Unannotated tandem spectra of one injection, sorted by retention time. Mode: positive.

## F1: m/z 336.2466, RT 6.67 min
mz = np.array([336.250, 334.253, 320.173, 319.273, 317.279, 316.196, 302.035, 300.264, 300.206, 299.262, 299.225, 299.194, 281.187, 263.242, 259.105, 243.234, 235.807, 233.145, 225.223, 224.138, 223.057, 152.899, 132.003, 116.984, 111.116])
intensity = np.array([23, 17, 12, 19, 23, 19, 17, 26, 23, 48, 17, 17, 24, 23, 22, 13, 17, 21, 23, 100, 21, 19, 22, 16, 21])

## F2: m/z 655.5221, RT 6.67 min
mz = np.array([652.448, 635.320, 627.409, 497.399, 494.874, 473.198, 456.978, 377.245, 377.199, 357.147, 342.267, 341.260, 340.256, 339.257, 338.766, 336.752, 321.248, 302.152, 288.891, 281.185, 211.070, 199.024, 149.097, 149.012, 136.083, 112.994])
intensity = np.array([4, 10, 7, 7, 6, 6, 6, 10, 6, 9, 5, 7, 14, 100, 3, 7, 9, 7, 8, 8, 7, 7, 5, 9, 7, 11])

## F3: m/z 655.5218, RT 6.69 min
mz = np.array([653.470, 653.424, 609.466, 496.357, 494.029, 352.980, 343.254, 342.131, 341.263, 341.227, 340.257, 339.254, 338.170, 337.311, 337.203, 336.756, 336.245, 329.265, 317.215, 304.973, 299.999, 299.262, 299.073, 271.151, 211.072, 185.104])
intensity = np.array([5, 5, 3, 8, 6, 6, 9, 6, 9, 9, 29, 100, 4, 6, 7, 8, 10, 7, 5, 5, 8, 6, 4, 6, 8, 10])

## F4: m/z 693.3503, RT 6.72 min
mz = np.array([693.348, 691.565, 676.466, 658.344, 646.103, 644.103, 629.214, 617.747, 578.787, 540.379, 523.308, 522.303, 443.930, 437.230, 411.197, 379.927, 377.314, 362.088, 347.234, 340.269, 328.929, 325.178, 307.172, 300.261, 291.955, 260.943, 235.108, 199.100])
intensity = np.array([100, 10, 9, 8, 12, 7, 7, 10, 11, 11, 9, 11, 8, 10, 13, 7, 11, 11, 11, 10, 13, 10, 8, 9, 9, 8, 10, 16])

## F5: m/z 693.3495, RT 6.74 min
mz = np.array([693.349, 673.102, 661.271, 564.286, 537.318, 533.145, 527.233, 522.298, 493.123, 476.101, 469.981, 453.358, 419.238, 398.294, 397.131, 381.176, 373.227, 351.047, 339.194, 313.081, 299.252, 289.250, 286.893, 271.993, 261.142, 259.861, 186.072, 135.080])
intensity = np.array([100, 5, 7, 6, 9, 6, 6, 8, 6, 9, 6, 10, 10, 6, 8, 5, 7, 6, 7, 9, 8, 7, 5, 6, 5, 7, 7, 7])

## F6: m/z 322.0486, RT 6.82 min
mz = np.array([322.052, 308.036, 305.251, 303.249, 299.868, 290.023, 278.027, 261.013, 260.014, 250.896, 249.012, 246.004, 239.049, 233.048, 230.991, 230.003, 228.988, 227.984, 221.041, 201.021, 198.968, 197.973, 197.054, 186.012, 153.980, 144.990, 109.008, 98.113])
intensity = np.array([100, 25, 26, 6, 13, 32, 12, 12, 32, 8, 15, 10, 10, 13, 16, 15, 13, 9, 14, 13, 13, 12, 12, 13, 13, 14, 7, 14])

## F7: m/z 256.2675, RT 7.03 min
mz = np.array([256.267, 213.173, 192.916, 135.117, 116.106])
intensity = np.array([100, 7, 8, 8, 11])

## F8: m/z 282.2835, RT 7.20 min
mz = np.array([282.284, 266.257, 265.255, 248.245, 247.244, 240.271, 223.216, 195.178, 184.172, 181.164, 165.164, 163.152, 151.150, 149.132, 141.145, 135.119, 128.110, 125.096, 123.119, 114.096, 111.115, 111.082, 109.103, 107.084, 100.076, 97.099, 96.092, 91.054])
intensity = np.array([100, 20, 64, 15, 69, 54, 18, 13, 22, 14, 13, 22, 17, 19, 13, 54, 13, 22, 24, 14, 16, 32, 26, 19, 21, 30, 15, 15])

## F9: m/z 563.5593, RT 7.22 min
mz = np.array([526.424, 320.240, 317.205, 301.265, 300.182, 284.289, 283.286, 282.284, 281.179, 266.260, 265.257, 247.245, 240.270, 226.215, 192.184, 170.155, 153.164, 142.128, 139.108, 135.117, 128.109, 113.097, 109.102, 107.089, 101.098, 100.077, 97.101, 93.070])
intensity = np.array([3, 3, 3, 3, 3, 4, 19, 100, 4, 4, 11, 14, 4, 3, 2, 3, 3, 5, 4, 3, 3, 3, 4, 2, 3, 3, 2, 3])

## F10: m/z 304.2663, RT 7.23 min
mz = np.array([304.265, 302.270, 301.814, 301.765, 299.187, 292.200, 284.292, 284.148, 281.187, 259.256, 244.237, 220.122, 207.041, 189.971, 178.178, 173.131, 153.025, 119.089, 111.114, 95.081])
intensity = np.array([100, 5, 4, 6, 4, 6, 5, 3, 4, 5, 5, 4, 4, 6, 3, 4, 5, 5, 4, 3])

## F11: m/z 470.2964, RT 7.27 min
mz = np.array([453.176, 452.283, 425.290, 424.287, 422.792, 360.104, 354.248, 353.215, 350.244, 349.239, 336.227, 323.258, 322.254, 321.246, 279.204, 269.866, 265.175, 251.167, 237.156, 223.130, 212.055, 212.037, 207.932, 186.058, 168.047, 158.055, 117.068, 111.082])
intensity = np.array([14, 35, 12, 47, 10, 10, 10, 16, 18, 25, 12, 11, 41, 100, 12, 11, 12, 12, 17, 11, 17, 18, 10, 12, 14, 12, 14, 13])

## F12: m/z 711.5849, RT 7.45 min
mz = np.array([625.145, 602.514, 591.212, 579.692, 532.199, 524.264, 513.198, 493.410, 465.168, 445.339, 426.234, 370.416, 369.306, 368.291, 367.924, 367.863, 367.286, 367.184, 365.905, 364.776, 344.058, 339.183, 307.266, 303.145, 296.927, 285.151, 267.167, 213.853])
intensity = np.array([4, 4, 4, 4, 5, 5, 5, 6, 5, 4, 4, 5, 4, 17, 4, 4, 100, 4, 3, 5, 4, 4, 4, 5, 6, 5, 4, 6])

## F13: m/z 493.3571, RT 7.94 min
mz = np.array([493.357, 489.310, 453.379, 415.114, 395.306, 324.809, 314.998, 305.171, 300.971, 299.262, 255.233, 245.024, 222.112])
intensity = np.array([100, 10, 12, 9, 11, 8, 14, 9, 10, 12, 11, 11, 13])

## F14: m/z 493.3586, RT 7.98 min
mz = np.array([493.359, 455.830, 441.804, 384.289, 345.812, 338.817, 299.262, 272.791, 251.000, 229.166, 190.990])
intensity = np.array([100, 9, 7, 6, 11, 4, 4, 10, 7, 14, 9])

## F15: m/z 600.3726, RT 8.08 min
mz = np.array([598.454, 597.384, 578.471, 572.165, 567.327, 553.509, 541.406, 495.387, 473.480, 417.277, 296.787, 281.225, 263.100, 239.147, 228.997, 214.991, 214.010, 211.000, 205.008, 197.018, 180.009])
intensity = np.array([82, 63, 82, 84, 65, 73, 90, 84, 82, 73, 80, 100, 78, 55, 96, 59, 67, 90, 73, 88, 69])

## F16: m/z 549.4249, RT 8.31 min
mz = np.array([549.418, 547.904, 543.890, 541.938, 540.911, 538.028, 529.390, 528.005, 518.995, 513.410, 467.273, 465.284, 451.129, 445.763, 417.242, 414.762, 406.255, 403.394, 395.734, 382.295, 349.190, 336.263, 309.267, 292.224, 285.847, 282.293, 227.123, 159.107])
intensity = np.array([39, 35, 56, 37, 35, 35, 41, 41, 48, 39, 33, 35, 32, 47, 100, 37, 43, 36, 43, 38, 48, 35, 44, 32, 45, 43, 42, 35])

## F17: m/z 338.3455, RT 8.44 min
mz = np.array([338.347, 323.323, 322.323, 321.321, 304.308, 303.309, 296.342, 268.268, 254.259, 240.242, 233.230, 219.235, 212.238, 205.200, 195.181, 191.181, 181.159, 178.168, 163.147, 153.131, 149.133, 135.116, 121.103, 114.094, 111.118, 111.075, 108.911, 95.084])
intensity = np.array([100, 23, 17, 90, 19, 53, 15, 20, 13, 16, 14, 14, 14, 14, 19, 22, 13, 15, 25, 14, 24, 18, 21, 13, 14, 13, 15, 14])

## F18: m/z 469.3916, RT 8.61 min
mz = np.array([469.391, 466.456, 449.795, 412.279, 360.810, 352.871, 324.927, 316.949, 279.909, 173.023])
intensity = np.array([100, 8, 10, 12, 10, 7, 10, 8, 10, 11])

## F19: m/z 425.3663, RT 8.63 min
mz = np.array([425.366, 423.336, 423.234, 407.383, 192.943, 184.893, 133.991])
intensity = np.array([100, 8, 13, 18, 12, 12, 18])

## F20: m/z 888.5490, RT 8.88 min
mz = np.array([888.548, 884.770, 804.558, 736.499, 726.504, 725.496, 667.741, 660.331, 659.338, 646.305, 620.538, 591.497, 529.495, 518.370, 512.477, 511.474, 484.259, 455.261, 433.313, 402.257, 385.807, 343.191, 300.271, 291.221, 286.250, 253.030, 245.067, 107.962])
intensity = np.array([100, 9, 9, 9, 27, 29, 11, 11, 8, 9, 11, 9, 10, 10, 8, 9, 10, 9, 10, 9, 10, 8, 17, 9, 11, 9, 9, 9])

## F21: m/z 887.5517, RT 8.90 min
mz = np.array([887.548, 884.776, 884.658, 855.677, 816.522, 737.346, 726.488, 725.502, 662.489, 658.400, 634.839, 611.485, 572.417, 542.433, 541.123, 528.477, 509.469, 490.045, 433.309, 411.778, 402.273, 399.322, 301.269, 299.261, 287.259, 285.251, 277.933, 267.044])
intensity = np.array([100, 9, 10, 9, 9, 9, 11, 10, 11, 9, 8, 8, 8, 12, 10, 10, 11, 9, 10, 9, 9, 11, 11, 19, 9, 8, 10, 9])

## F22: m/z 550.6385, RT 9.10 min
mz = np.array([550.637, 548.614, 548.453, 548.374, 547.913, 547.513, 547.396, 547.196, 546.178, 545.955, 544.775, 540.517, 532.451, 481.271, 453.362, 405.254, 371.102, 316.199, 298.353, 277.144, 228.083, 117.958, 107.969])
intensity = np.array([100, 7, 7, 7, 6, 6, 7, 4, 5, 5, 5, 9, 6, 8, 9, 7, 6, 11, 14, 6, 8, 7, 6])

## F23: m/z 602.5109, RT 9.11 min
mz = np.array([601.006, 599.471, 598.634, 585.389, 539.445, 517.301, 493.260, 357.956, 294.939, 281.112, 268.094, 265.092, 249.081, 230.000, 227.120, 226.949, 198.012, 194.999, 184.896, 149.024])
intensity = np.array([49, 41, 78, 39, 55, 65, 63, 69, 67, 100, 100, 100, 59, 84, 88, 63, 84, 55, 69, 63])

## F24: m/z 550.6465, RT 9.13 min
mz = np.array([550.640, 548.686, 548.617, 547.466, 541.095, 537.456, 535.586, 535.466, 509.995, 439.224, 388.770, 372.931, 332.727, 310.282, 298.344, 253.147, 133.989])
intensity = np.array([100, 8, 6, 7, 8, 10, 8, 10, 11, 10, 7, 9, 9, 6, 8, 14, 10])

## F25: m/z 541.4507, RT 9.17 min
mz = np.array([541.451, 539.565, 539.347, 539.048, 538.623, 538.582, 537.604, 536.304, 534.518, 528.210, 525.530, 523.412, 501.323, 497.301, 495.391, 457.322, 406.115, 371.227, 357.154, 299.260, 298.351, 298.272, 297.277, 244.177, 195.176, 193.939, 184.893])
intensity = np.array([100, 7, 10, 7, 10, 8, 5, 5, 7, 5, 13, 6, 8, 5, 7, 6, 7, 7, 10, 8, 7, 12, 8, 10, 7, 7, 8])

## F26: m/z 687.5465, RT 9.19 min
mz = np.array([687.542, 685.441, 683.737, 683.635, 670.545, 583.226, 566.527, 532.956, 521.490, 513.432, 480.276, 454.142, 434.888, 415.220, 379.927, 376.257, 327.974, 313.250, 311.303, 310.324, 299.861, 299.252, 284.268, 283.267, 261.107, 210.033, 177.113, 95.087])
intensity = np.array([100, 9, 10, 11, 9, 10, 11, 8, 9, 13, 9, 9, 17, 14, 12, 11, 14, 9, 31, 12, 18, 10, 10, 10, 9, 9, 9, 14])

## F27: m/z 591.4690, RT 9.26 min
mz = np.array([591.468, 589.459, 589.405, 576.459, 553.481, 544.436, 511.343, 423.242, 376.874, 354.203, 351.263, 346.982, 327.265, 315.259, 300.275, 299.260, 283.829, 253.223, 230.190, 211.078, 204.092, 165.932, 149.058])
intensity = np.array([100, 5, 8, 8, 9, 10, 11, 6, 8, 12, 6, 9, 9, 12, 22, 12, 8, 12, 10, 12, 9, 11, 11])

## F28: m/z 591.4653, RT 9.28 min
mz = np.array([591.467, 589.434, 588.637, 588.575, 587.403, 586.193, 579.361, 576.478, 573.412, 536.474, 511.312, 499.321, 491.283, 439.833, 396.161, 385.354, 349.241, 328.269, 320.863, 310.310, 302.018, 300.192, 299.265, 293.210, 285.164, 254.227, 178.107, 148.985])
intensity = np.array([100, 8, 9, 12, 9, 6, 4, 9, 9, 8, 11, 7, 8, 7, 8, 13, 11, 13, 8, 8, 11, 5, 7, 23, 11, 6, 9, 11])

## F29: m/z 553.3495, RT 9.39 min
mz = np.array([553.350, 551.723, 551.642, 551.513, 550.685, 550.634, 550.388, 538.508, 537.488, 531.369, 510.983, 509.411, 504.329, 407.186, 398.222, 370.048, 313.279, 300.361, 299.351, 299.259, 298.350, 283.176, 281.055, 271.262, 253.055, 252.059, 249.822, 211.989])
intensity = np.array([51, 5, 81, 4, 11, 100, 3, 4, 5, 4, 5, 4, 4, 3, 5, 5, 4, 4, 4, 3, 11, 8, 5, 5, 4, 4, 4, 4])

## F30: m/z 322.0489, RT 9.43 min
mz = np.array([309.040, 308.039, 291.023, 290.025, 278.026, 260.016, 230.984, 230.004, 228.994, 227.991, 215.036, 214.959, 205.128, 200.974, 198.982, 186.009, 183.967, 169.989, 156.001, 153.989, 153.001, 149.026, 140.949, 127.014, 126.030, 122.041, 109.005, 108.020])
intensity = np.array([13, 74, 15, 71, 22, 100, 10, 19, 11, 14, 15, 9, 11, 9, 9, 18, 9, 11, 10, 12, 13, 10, 10, 19, 10, 10, 17, 10])

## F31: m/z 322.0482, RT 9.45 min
mz = np.array([309.033, 308.037, 290.027, 278.024, 261.033, 260.991, 260.016, 248.018, 246.000, 243.994, 234.038, 230.991, 230.005, 227.990, 215.987, 215.047, 214.100, 200.978, 197.979, 186.010, 183.013, 169.984, 166.974, 153.980, 153.000, 138.985, 127.018, 93.009])
intensity = np.array([12, 56, 100, 24, 8, 6, 44, 7, 11, 8, 9, 6, 12, 13, 7, 6, 6, 6, 17, 7, 7, 6, 7, 6, 6, 8, 12, 7])

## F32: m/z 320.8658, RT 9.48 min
mz = np.array([309.042, 308.038, 291.032, 290.027, 278.026, 261.018, 260.017, 246.007, 230.985, 230.000, 227.986, 218.002, 216.973, 216.019, 215.987, 215.047, 198.982, 197.981, 186.009, 183.005, 182.027, 171.004, 169.968, 156.007, 153.983, 152.997, 127.011, 109.005])
intensity = np.array([12, 66, 10, 100, 24, 9, 28, 8, 13, 10, 16, 9, 9, 8, 9, 8, 9, 24, 10, 11, 9, 8, 9, 10, 10, 20, 10, 16])

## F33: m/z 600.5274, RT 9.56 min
mz = np.array([598.476, 598.444, 597.510, 583.120, 582.386, 566.503, 565.488, 355.180, 341.282, 329.850, 328.255, 327.294, 327.258, 313.271, 299.259, 277.926, 265.071, 249.084, 231.021, 229.009, 217.005, 213.013, 212.001, 197.015, 195.002, 192.976, 179.006, 107.971])
intensity = np.array([61, 45, 50, 48, 35, 90, 85, 50, 32, 32, 36, 37, 46, 56, 39, 38, 43, 37, 63, 40, 51, 57, 45, 46, 50, 48, 100, 54])

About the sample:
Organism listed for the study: Homo sapiens
MS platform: maXis
Study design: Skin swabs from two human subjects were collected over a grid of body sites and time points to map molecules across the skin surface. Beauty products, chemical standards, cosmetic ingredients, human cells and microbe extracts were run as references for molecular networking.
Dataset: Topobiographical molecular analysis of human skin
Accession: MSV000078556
